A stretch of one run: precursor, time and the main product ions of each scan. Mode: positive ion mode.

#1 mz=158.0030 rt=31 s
125.0024 [100%] | 106.9919 [44%] | 97.0076 [44%] | 78.9971 [10%]

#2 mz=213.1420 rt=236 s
213.1419 [100%] | 197.1105 [11%] | 195.1312 [19%] | 179.1001 [6%] | 147.0221 [3%] | 145.0428 [32%] | 131.0271 [5%] | 129.0479 [20%] | 113.0165 [1%]

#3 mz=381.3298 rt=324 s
381.3299 [100%] | 365.2981 [4%] | 363.3190 [8%] | 347.2902 [3%] | 147.0225 [1%] | 145.0429 [17%] | 131.0272 [2%] | 129.0480 [12%]

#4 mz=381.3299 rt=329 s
381.3300 [100%] | 365.2976 [4%] | 363.3190 [7%] | 347.2876 [3%] | 147.0219 [1%] | 145.0429 [19%] | 131.0271 [2%] | 129.0480 [13%] | 113.0166 [2%]

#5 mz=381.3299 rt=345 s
381.3299 [100%] | 365.2981 [4%] | 363.3193 [7%] | 347.2875 [2%] | 147.0220 [2%] | 145.0428 [19%] | 131.0271 [3%] | 129.0479 [15%] | 113.0165 [2%] | 95.0159 [1%]

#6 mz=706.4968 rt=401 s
663.4548 [33%] | 607.3922 [55%] | 551.3290 [53%] | 495.2664 [100%] | 439.2032 [48%] | 383.1421 [24%] | 327.0771 [16%]

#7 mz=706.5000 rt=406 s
663.4546 [29%] | 607.3918 [47%] | 551.3286 [43%] | 495.2660 [100%] | 439.2036 [56%] | 383.1416 [28%] | 327.0779 [11%]

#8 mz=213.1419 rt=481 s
213.1419 [100%] | 197.1107 [11%] | 195.1314 [20%] | 179.1000 [7%] | 147.0220 [3%] | 145.0430 [32%] | 131.0275 [7%] | 129.0480 [22%]

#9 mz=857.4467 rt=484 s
857.4461 [100%] | 597.3512 [6%] | 555.2198 [34%] | 545.5697 [6%] | 389.9529 [5%] | 329.0257 [11%] | 308.0741 [5%] | 270.9848 [7%] | 248.8170 [6%] | 226.9515 [58%] | 216.9230 [28%] | 158.9639 [43%] | 140.9636 [5%] | 90.9765 [61%]

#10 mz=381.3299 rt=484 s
381.3297 [100%] | 365.2992 [5%] | 363.3188 [7%] | 347.2905 [2%] | 293.1116 [1%] | 158.9637 [1%] | 147.0220 [2%] | 145.0429 [22%] | 131.0270 [2%] | 129.0477 [13%] | 90.9766 [6%] | 77.8742 [1%]

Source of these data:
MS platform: Q Exactive
Run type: blank
Method: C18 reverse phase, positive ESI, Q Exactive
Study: Marine Environmental Metabolomics CCE 2017
